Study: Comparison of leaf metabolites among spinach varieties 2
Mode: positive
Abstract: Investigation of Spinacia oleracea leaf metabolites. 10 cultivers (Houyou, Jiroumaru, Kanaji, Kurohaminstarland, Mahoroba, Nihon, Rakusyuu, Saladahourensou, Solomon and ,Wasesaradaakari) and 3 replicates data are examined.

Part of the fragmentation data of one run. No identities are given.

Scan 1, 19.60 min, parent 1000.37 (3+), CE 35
Minor [10-30%]: [1418.64 979.51 966.14 963.86 960.63 954.68 951.41 915.16]
Major [30-70%]: [1316.72 985.42 983.04 969.89 920.87]
Dominant [>70%]: [975.60]

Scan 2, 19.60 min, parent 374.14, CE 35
Trace [<10%]: [365.46 314.45 297.60 272.02 212.00 179.98 178.14]
Minor [10-30%]: [357.05 338.59 317.03 164.21]
Major [30-70%]: [356.23 177.21]
Dominant [>70%]: [195.01]

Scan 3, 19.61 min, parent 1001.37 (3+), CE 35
Minor [10-30%]: [988.96 979.78 966.44 951.61 941.11]
Major [30-70%]: [1316.80 986.12 985.47 983.50 982.89 970.56 969.86 964.12]
Dominant [>70%]: [975.87]

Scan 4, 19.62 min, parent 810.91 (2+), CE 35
Trace [<10%]: [1221.61 1065.51 793.67 727.74 680.92 666.66]
Minor [10-30%]: [1165.47 1164.51 788.20 737.45 722.68 665.85]
Major [30-70%]: [680.08]
Dominant [>70%]: [736.60]

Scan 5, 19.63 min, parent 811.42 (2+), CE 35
Trace [<10%]: [1222.65 801.82 728.13]
Minor [10-30%]: [1165.55 1164.57 793.54 788.98 788.25 722.60 679.82 666.16]
Major [30-70%]: [736.34 680.54]
Dominant [>70%]: [737.02]

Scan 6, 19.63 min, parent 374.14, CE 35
Trace [<10%]: [354.55 307.93 218.12 109.02]
Minor [10-30%]: [359.34 339.42 325.69 315.23 293.30 243.20 164.11]
Major [30-70%]: [356.69 355.80]
Dominant [>70%]: [195.09]

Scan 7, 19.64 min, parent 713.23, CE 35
Minor [10-30%]: [690.74 680.34 540.04 379.10]
Major [30-70%]: [700.91 639.79 614.81 484.27 455.51 410.23 296.26]
Dominant [>70%]: [695.99 638.66 501.02]

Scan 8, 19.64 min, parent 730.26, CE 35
Minor [10-30%]: [685.18 669.29 582.99 501.26 358.46]
Major [30-70%]: [718.18 712.74 711.06 631.39 629.96 608.78 450.04]
Dominant [>70%]: [686.63 634.28]

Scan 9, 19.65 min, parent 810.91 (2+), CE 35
Trace [<10%]: [1165.45 1065.47 723.14 722.37 666.67 665.89]
Minor [10-30%]: [1164.55 793.22 788.64 787.88 737.48 680.49 679.77]
Dominant [>70%]: [736.59]

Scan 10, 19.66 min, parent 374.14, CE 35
Trace [<10%]: [360.47]
Minor [10-30%]: [342.07 313.33 177.25 137.30]
Major [30-70%]: [330.13 308.54 300.20 243.26 225.48]
Dominant [>70%]: [356.18 272.26 195.11 163.84]

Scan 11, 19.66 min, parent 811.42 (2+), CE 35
Trace [<10%]: [1222.55 1065.45 801.82 793.31 789.09 681.05]
Minor [10-30%]: [1165.52 1164.50 788.21 737.49 722.68 666.21]
Major [30-70%]: [680.22]
Dominant [>70%]: [736.69]

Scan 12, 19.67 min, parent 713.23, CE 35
Minor [10-30%]: [703.35 696.84 669.09 660.11 659.23 411.05 353.25 338.85]
Major [30-70%]: [688.97 639.07 581.66 528.52]
Dominant [>70%]: [695.18 638.21]

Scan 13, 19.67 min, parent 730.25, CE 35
Major [30-70%]: [712.26 688.51 686.40 629.82 621.65 592.36 404.32 243.11]
Dominant [>70%]: [716.58 697.87 687.05 629.13 598.08 473.08]

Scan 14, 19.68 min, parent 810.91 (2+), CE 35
Trace [<10%]: [1221.51 1165.49 1065.47 793.60 728.18 680.88 666.52 665.79]
Minor [10-30%]: [1164.51 788.05 737.41 722.68]
Major [30-70%]: [680.08]
Dominant [>70%]: [736.54]

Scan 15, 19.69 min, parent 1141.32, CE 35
Trace [<10%]: [1112.68 1054.75 1011.61]
Minor [10-30%]: [1123.71 1081.99]
Major [30-70%]: [1122.65 1083.59]
Dominant [>70%]: [1082.62]

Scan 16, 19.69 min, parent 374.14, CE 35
Trace [<10%]: [365.76 359.18 338.23 243.17 195.23 194.19 177.06 164.07 132.23]
Minor [10-30%]: [332.33 272.25 234.96 228.30]
Dominant [>70%]: [356.16]

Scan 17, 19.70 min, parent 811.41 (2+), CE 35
Trace [<10%]: [1222.67 1066.60 1065.64 801.90 793.62 681.05]
Minor [10-30%]: [1165.59 1164.52 788.56 737.56 723.11 666.10]
Major [30-70%]: [680.18]
Dominant [>70%]: [736.73]

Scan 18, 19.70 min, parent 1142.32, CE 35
Trace [<10%]: [916.65]
Minor [10-30%]: [1124.66]
Major [30-70%]: [1123.64 1084.68]
Dominant [>70%]: [1083.53]

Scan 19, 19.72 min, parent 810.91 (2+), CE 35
Trace [<10%]: [1221.65 1165.55 1066.49 1065.54 801.69 793.62 788.63]
Minor [10-30%]: [1164.54 787.91 737.52 722.66 666.16]
Major [30-70%]: [680.10]
Dominant [>70%]: [736.56]

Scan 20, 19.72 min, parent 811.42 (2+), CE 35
Trace [<10%]: [1066.55 1065.56 801.90 793.75 728.09 722.81 666.42]
Minor [10-30%]: [1165.58 1164.64 788.28 737.50 680.94]
Major [30-70%]: [680.18]
Dominant [>70%]: [736.75]

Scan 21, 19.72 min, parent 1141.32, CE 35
Trace [<10%]: [1122.06 1112.71 1054.64 1011.64]
Minor [10-30%]: [1123.63]
Major [30-70%]: [1122.70 1083.70]
Dominant [>70%]: [1082.54]

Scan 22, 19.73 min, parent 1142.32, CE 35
Trace [<10%]: [1114.02 1082.48 1012.62]
Minor [10-30%]: [1124.72]
Major [30-70%]: [1123.67 1084.74]
Dominant [>70%]: [1083.59]

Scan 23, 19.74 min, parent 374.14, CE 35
Trace [<10%]: [339.26 338.59 313.16 306.11 180.26 165.28 161.24 136.24 132.07]
Minor [10-30%]: [243.02 177.10 164.13]
Dominant [>70%]: [356.23 195.11]

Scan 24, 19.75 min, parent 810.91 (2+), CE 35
Trace [<10%]: [1221.67 1065.47 793.29 788.65 723.00 722.39 666.54 665.86]
Minor [10-30%]: [1165.56 1164.55 787.85 737.42]
Major [30-70%]: [680.11]
Dominant [>70%]: [736.59]

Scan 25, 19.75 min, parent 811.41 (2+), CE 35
Trace [<10%]: [1222.66 1065.54 802.10 794.26 737.96 666.47]
Minor [10-30%]: [1165.58 1164.58 788.51 722.69 681.01]
Major [30-70%]: [736.34 680.12]
Dominant [>70%]: [737.02]

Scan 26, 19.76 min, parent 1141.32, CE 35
Trace [<10%]: [1054.68 1011.42]
Minor [10-30%]: [1123.73 1081.99]
Major [30-70%]: [1122.63 1083.56]
Dominant [>70%]: [1082.61]

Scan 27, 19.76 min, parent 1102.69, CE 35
Trace [<10%]: [607.20 504.26 339.23]
Minor [10-30%]: [1083.55 1044.15 1043.42 892.42 648.29 647.23 486.26 485.30]
Major [30-70%]: [1084.59 666.33]
Dominant [>70%]: [665.26]

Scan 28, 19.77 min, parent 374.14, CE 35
Trace [<10%]: [357.09 342.38 338.02 313.24 305.84 223.56 180.15 163.96 145.01]
Minor [10-30%]: [356.33 338.82 212.01 177.21]
Dominant [>70%]: [195.13]

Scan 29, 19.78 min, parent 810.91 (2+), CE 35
Trace [<10%]: [1221.55 1165.52 1065.53 793.18 737.44 723.10 722.36]
Minor [10-30%]: [1164.59 788.64 787.85 680.52 666.16]
Major [30-70%]: [679.88]
Dominant [>70%]: [736.62]

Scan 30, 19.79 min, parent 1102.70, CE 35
Trace [<10%]: [1043.72 971.42 607.32]
Minor [10-30%]: [1083.82 892.44 647.39 608.38 486.38 485.44]
Major [30-70%]: [1084.59 1044.47 648.30]
Dominant [>70%]: [666.38 665.24]

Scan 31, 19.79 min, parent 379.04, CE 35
Trace [<10%]: [217.11]
Major [30-70%]: [310.05]
Dominant [>70%]: [311.04]

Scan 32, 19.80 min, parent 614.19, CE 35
Minor [10-30%]: [595.29 593.43 556.69 450.18 401.52]
Major [30-70%]: [599.73 597.11 588.29 566.80 451.09 434.38 399.46]
Dominant [>70%]: [596.43 452.33]

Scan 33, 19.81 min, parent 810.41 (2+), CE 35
Trace [<10%]: [1221.49 994.50 681.06]
Minor [10-30%]: [1165.53 1164.49 1065.54 793.23 788.63 787.88 722.58 666.13]
Dominant [>70%]: [737.01 736.36 680.10]

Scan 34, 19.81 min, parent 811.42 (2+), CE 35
Trace [<10%]: [1221.64 1165.51 1065.55 801.76 793.32 787.90]
Minor [10-30%]: [1164.53 788.60 737.50 722.64 680.61 679.96 666.20]
Dominant [>70%]: [736.64]

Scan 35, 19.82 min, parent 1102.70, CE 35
Trace [<10%]: [892.41 608.35 607.32 487.30]
Minor [10-30%]: [1044.44 971.56 893.40 648.32 647.29 486.25 485.32]
Major [30-70%]: [1084.50]
Dominant [>70%]: [666.41 665.46]

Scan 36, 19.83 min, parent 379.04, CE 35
Trace [<10%]: [217.11]
Major [30-70%]: [310.01]
Dominant [>70%]: [311.00]

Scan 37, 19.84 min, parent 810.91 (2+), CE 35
Trace [<10%]: [1222.65 727.88 680.94]
Minor [10-30%]: [1221.55 1165.56 1164.60 1065.48 793.68 788.06 722.66 666.09]
Dominant [>70%]: [737.03 736.42 680.08]

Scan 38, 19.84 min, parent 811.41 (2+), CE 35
Trace [<10%]: [1222.57 1066.50 801.81 794.06 723.14]
Minor [10-30%]: [1165.55 1164.56 788.91 788.22 666.13]
Major [30-70%]: [736.32 680.58 679.92]
Dominant [>70%]: [737.09]

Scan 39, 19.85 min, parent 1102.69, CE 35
Trace [<10%]: [1083.80 1043.70 971.45 892.47 607.30]
Minor [10-30%]: [1044.49 647.28 608.42 486.35 485.26]
Major [30-70%]: [1084.62 648.30]
Dominant [>70%]: [666.33 665.28]

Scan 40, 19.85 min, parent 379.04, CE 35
Trace [<10%]: [217.10]
Major [30-70%]: [310.12]
Dominant [>70%]: [311.04]

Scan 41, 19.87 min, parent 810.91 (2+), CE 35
Trace [<10%]: [1222.52 1221.52 1065.49 793.61 727.67 723.08 722.32]
Minor [10-30%]: [1165.52 1164.46 788.14 737.47 666.10]
Major [30-70%]: [680.11]
Dominant [>70%]: [736.62]

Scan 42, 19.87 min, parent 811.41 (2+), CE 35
Trace [<10%]: [1222.54 1065.51 801.69 794.06 787.81]
Minor [10-30%]: [1165.53 1164.52 788.59 722.71 681.14 666.14]
Major [30-70%]: [736.32 680.16]
Dominant [>70%]: [737.03]

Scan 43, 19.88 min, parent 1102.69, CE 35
Trace [<10%]: [1083.71 892.29 608.32 607.27]
Minor [10-30%]: [971.42 648.34 647.26 486.29 485.26 339.18]
Major [30-70%]: [1084.74 1044.41]
Dominant [>70%]: [666.37 665.30]

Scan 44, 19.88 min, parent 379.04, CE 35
Minor [10-30%]: [310.00]
Dominant [>70%]: [310.98]

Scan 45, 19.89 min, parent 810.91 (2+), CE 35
Trace [<10%]: [1222.54 801.76 680.99]
Minor [10-30%]: [1221.57 1165.60 1164.50 1065.49 793.12 722.70 666.10]
Major [30-70%]: [788.21]
Dominant [>70%]: [737.02 736.28 680.08]

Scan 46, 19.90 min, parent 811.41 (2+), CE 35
Trace [<10%]: [1222.59 1065.48 793.62 787.83]
Minor [10-30%]: [1165.57 1164.52 802.05 788.54 722.78 679.83 666.11]
Major [30-70%]: [736.32 680.53]
Dominant [>70%]: [737.05]

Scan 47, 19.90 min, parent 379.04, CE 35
Major [30-70%]: [310.02]
Dominant [>70%]: [310.99]

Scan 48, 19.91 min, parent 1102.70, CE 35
Trace [<10%]: [1043.40 608.39 339.24]
Minor [10-30%]: [1083.63 1044.45 892.37 648.29 647.32 607.33 486.37 485.29]
Major [30-70%]: [1084.76 666.35]
Dominant [>70%]: [665.30]

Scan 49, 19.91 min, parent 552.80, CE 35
Minor [10-30%]: [533.65 529.31 519.84 498.77 439.34 425.98 405.30 342.35]
Major [30-70%]: [541.86 473.59 457.05 438.16 423.24]
Dominant [>70%]: [229.18]

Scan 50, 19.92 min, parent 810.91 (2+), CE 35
Trace [<10%]: [1221.58 1065.43 994.52 793.15 737.50]
Minor [10-30%]: [1165.51 1164.53 788.71 787.86 722.58 680.49 679.82 666.05]
Dominant [>70%]: [736.59]

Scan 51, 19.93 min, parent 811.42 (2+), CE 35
Trace [<10%]: [1221.51 1066.43 1065.49 794.06 793.31]
Minor [10-30%]: [1165.50 1164.52 788.33 737.48 722.78 680.94 666.29]
Major [30-70%]: [680.16]
Dominant [>70%]: [736.69]

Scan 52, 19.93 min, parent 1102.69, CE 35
Trace [<10%]: [893.47 608.25 607.17 339.29]
Minor [10-30%]: [1083.74 1044.51 892.35 648.25 486.31 485.32]
Major [30-70%]: [1084.72 647.28]
Dominant [>70%]: [666.29 665.25]

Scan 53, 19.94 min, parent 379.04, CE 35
Major [30-70%]: [310.14]
Dominant [>70%]: [311.02]

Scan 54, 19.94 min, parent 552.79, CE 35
Minor [10-30%]: [541.77 538.47 527.72 492.23 487.30 460.46 457.13 451.37 438.26 433.37 421.21]
Major [30-70%]: [534.02 423.14]
Dominant [>70%]: [229.08]

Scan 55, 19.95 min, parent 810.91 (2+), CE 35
Trace [<10%]: [1221.53 1165.56 1065.46 793.42 737.45 723.18 722.43 681.10 666.57 665.79]
Minor [10-30%]: [1164.59 788.14]
Major [30-70%]: [680.06]
Dominant [>70%]: [736.60]

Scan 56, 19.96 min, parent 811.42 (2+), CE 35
Trace [<10%]: [1222.59 1066.46 794.04 793.20 789.10 666.48]
Minor [10-30%]: [1165.55 1164.57 788.26 737.56 722.89 681.00]
Major [30-70%]: [680.19]
Dominant [>70%]: [736.73]

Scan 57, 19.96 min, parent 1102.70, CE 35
Trace [<10%]: [971.48 892.30 608.40 607.29 504.34]
Minor [10-30%]: [1083.47 1044.56 648.39 647.51 486.32 485.28]
Major [30-70%]: [1084.66]
Dominant [>70%]: [666.30 665.30]

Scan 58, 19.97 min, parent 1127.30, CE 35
Trace [<10%]: [1109.78 1098.52 1082.88 1069.62 1066.42 1040.66 997.55 996.47 979.61 901.58 866.69]
Minor [10-30%]: [1067.76]
Major [30-70%]: [1108.77]
Dominant [>70%]: [1068.61]

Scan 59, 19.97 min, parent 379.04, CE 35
Major [30-70%]: [310.14]
Dominant [>70%]: [311.01]

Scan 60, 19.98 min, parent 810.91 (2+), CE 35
Trace [<10%]: [1221.64 1165.58 1066.53 1065.50 793.22 737.46 727.66]
Minor [10-30%]: [1164.54 788.08 722.62 680.56 666.03]
Major [30-70%]: [679.92]
Dominant [>70%]: [736.57]

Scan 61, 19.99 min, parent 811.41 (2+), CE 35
Trace [<10%]: [1222.64 1221.60 1065.49 801.74 793.55]
Minor [10-30%]: [1165.51 1164.55 788.26 737.56 722.70 681.01 666.21]
Major [30-70%]: [680.12]
Dominant [>70%]: [736.65]

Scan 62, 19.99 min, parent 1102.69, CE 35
Trace [<10%]: [893.40 607.21 339.24]
Minor [10-30%]: [1083.80 1044.48 1043.61 892.49 648.33 647.35 486.27 485.34]
Major [30-70%]: [1084.62]
Dominant [>70%]: [666.37 665.30]

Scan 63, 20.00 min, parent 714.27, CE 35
Minor [10-30%]: [695.29 685.82 678.35 643.81 561.06 360.14]
Dominant [>70%]: [697.09]

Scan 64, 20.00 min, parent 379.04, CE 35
Major [30-70%]: [310.00]
Dominant [>70%]: [310.97]

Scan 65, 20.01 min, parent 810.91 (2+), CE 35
Trace [<10%]: [1221.65 1065.47 801.70 793.26 727.90 723.02 722.42]
Minor [10-30%]: [1165.59 1164.58 788.12 737.46 666.13]
Major [30-70%]: [680.11]
Dominant [>70%]: [736.61]

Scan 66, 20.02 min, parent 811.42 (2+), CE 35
Trace [<10%]: [1166.55 1065.47 801.73 794.01]
Minor [10-30%]: [1165.55 1164.50 789.00 788.25 722.79 679.98 666.25]
Major [30-70%]: [737.50 680.62]
Dominant [>70%]: [736.72]

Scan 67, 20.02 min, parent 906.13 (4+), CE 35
Minor [10-30%]: [1171.06 1164.46 1159.37 1153.86 1132.92 1131.99 890.66]
Major [30-70%]: [1170.39 1115.73 1089.06 1088.21 1082.56]
Dominant [>70%]: [1121.96 1121.30]

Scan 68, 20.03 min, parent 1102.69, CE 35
Trace [<10%]: [971.46 504.31 339.27]
Minor [10-30%]: [1083.83 1044.38 892.29 648.26 647.26 607.30 486.35 485.25]
Major [30-70%]: [1084.66]
Dominant [>70%]: [666.29 665.35]

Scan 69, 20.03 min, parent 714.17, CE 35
Trace [<10%]: [691.00 678.74]
Minor [10-30%]: [644.02 360.02]
Major [30-70%]: [695.16]
Dominant [>70%]: [696.98]

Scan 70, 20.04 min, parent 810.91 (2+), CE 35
Trace [<10%]: [994.55]
Minor [10-30%]: [1221.55 1165.65 1065.52 793.17 788.08 722.68 666.57 665.74]
Major [30-70%]: [1164.58 680.50 679.87]
Dominant [>70%]: [737.07 736.32]

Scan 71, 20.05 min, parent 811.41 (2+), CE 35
Trace [<10%]: [1222.61 1065.50 801.96 789.03]
Minor [10-30%]: [1165.56 1164.58 793.69 788.23 722.77 681.06 666.14]
Major [30-70%]: [736.35 680.21]
Dominant [>70%]: [737.14]

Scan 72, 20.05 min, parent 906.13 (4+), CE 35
Trace [<10%]: [1171.00 1131.79 1072.59 878.14]
Minor [10-30%]: [1170.26 1164.76 1159.37 1153.77 1132.75 1116.24 1082.46]
Major [30-70%]: [1115.51 1088.52]
Dominant [>70%]: [1121.64]

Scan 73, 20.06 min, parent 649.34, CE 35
Minor [10-30%]: [568.14]
Major [30-70%]: [632.84 360.01]
Dominant [>70%]: [633.74 560.99]

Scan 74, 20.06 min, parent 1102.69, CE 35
Trace [<10%]: [893.51 608.37 487.24]
Minor [10-30%]: [1083.56 1044.48 1043.44 648.36 607.37 486.25 485.45]
Major [30-70%]: [1084.58 666.33 647.28]
Dominant [>70%]: [665.29]

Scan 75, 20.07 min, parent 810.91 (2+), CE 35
Trace [<10%]: [1221.71 1165.55 1066.51 1065.48 793.76 788.50 680.86]
Minor [10-30%]: [1164.58 787.85 737.49 722.65 666.04]
Major [30-70%]: [680.10]
Dominant [>70%]: [736.57]

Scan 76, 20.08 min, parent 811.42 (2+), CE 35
Trace [<10%]: [1222.54 1066.52 1065.51 737.93 728.11 722.72]
Minor [10-30%]: [1165.53 1164.50 788.52 736.37 680.87 666.24]
Major [30-70%]: [680.23]
Dominant [>70%]: [737.01]

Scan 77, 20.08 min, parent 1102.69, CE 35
Trace [<10%]: [971.46 970.64 893.45]
Minor [10-30%]: [1083.60 1044.52 1043.62 892.50 648.44 486.25 485.29]
Major [30-70%]: [1084.63 647.35]
Dominant [>70%]: [666.33 665.26]

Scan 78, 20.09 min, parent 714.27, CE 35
Minor [10-30%]: [643.82 561.35 360.04]
Dominant [>70%]: [697.12]

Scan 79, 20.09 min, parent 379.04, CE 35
Major [30-70%]: [310.03]
Dominant [>70%]: [311.04]

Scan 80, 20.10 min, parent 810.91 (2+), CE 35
Trace [<10%]: [994.37 801.69 727.78]
Minor [10-30%]: [1221.55 1165.49 1065.47 793.31 722.61 666.00]
Major [30-70%]: [1164.50 788.21]
Dominant [>70%]: [736.94 736.31 680.15]

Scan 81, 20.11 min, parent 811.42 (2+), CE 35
Trace [<10%]: [1222.66 1065.42 801.89 793.20 722.78 681.05 666.58]
Minor [10-30%]: [1165.59 1164.52 788.22 737.53 680.43 679.81]
Dominant [>70%]: [736.72]

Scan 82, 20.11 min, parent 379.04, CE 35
Major [30-70%]: [310.14]
Dominant [>70%]: [311.01]

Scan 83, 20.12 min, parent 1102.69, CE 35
Trace [<10%]: [893.33 608.22 607.26 339.17]
Minor [10-30%]: [1083.80 1044.52 892.41 648.38 647.23 486.26 485.26]
Major [30-70%]: [1084.61]
Dominant [>70%]: [666.27 665.26]

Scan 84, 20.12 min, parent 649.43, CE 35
Minor [10-30%]: [634.51 612.05 560.99 489.99 455.20 289.26]
Major [30-70%]: [535.22]
Dominant [>70%]: [633.81]

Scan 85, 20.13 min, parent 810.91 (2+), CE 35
Trace [<10%]: [1222.59 1221.51 1166.41 1065.43 793.40 680.91 666.22]
Minor [10-30%]: [1165.59 1164.54 788.08 737.48 722.74]
Major [30-70%]: [680.01]
Dominant [>70%]: [736.60]

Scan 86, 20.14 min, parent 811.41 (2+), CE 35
Trace [<10%]: [1222.59 1166.61 1164.53 1066.46 802.26 794.07 793.31]
Minor [10-30%]: [1165.60 788.63 722.92 681.06 666.21]
Major [30-70%]: [680.26]
Dominant [>70%]: [736.97]

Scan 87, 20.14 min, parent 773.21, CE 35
Trace [<10%]: [755.43 754.01 750.68 734.67 692.95 640.59 610.86 359.12 299.13]
Minor [10-30%]: [641.22 479.01 449.27 302.05]
Dominant [>70%]: [317.18]

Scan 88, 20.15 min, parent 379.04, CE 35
Major [30-70%]: [309.98]
Dominant [>70%]: [311.00]

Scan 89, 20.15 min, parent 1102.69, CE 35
Trace [<10%]: [971.56 893.49]
Minor [10-30%]: [1083.51 1044.53 1043.57 892.37 648.35 607.28 486.30 485.29]
Major [30-70%]: [1084.58 666.24 647.28]
Dominant [>70%]: [665.25]

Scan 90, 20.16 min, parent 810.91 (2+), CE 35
Trace [<10%]: [994.40 788.89 723.11]
Minor [10-30%]: [1221.64 1165.59 1164.52 1065.54 793.11 788.03 722.41 666.55]
Dominant [>70%]: [737.04 736.34 680.09]

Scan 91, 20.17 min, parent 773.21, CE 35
Trace [<10%]: [756.70 741.75 610.94 560.99 553.26 479.15 478.51 461.06 449.26 358.98 302.18 301.12]
Minor [10-30%]: [640.94]
Dominant [>70%]: [317.18]
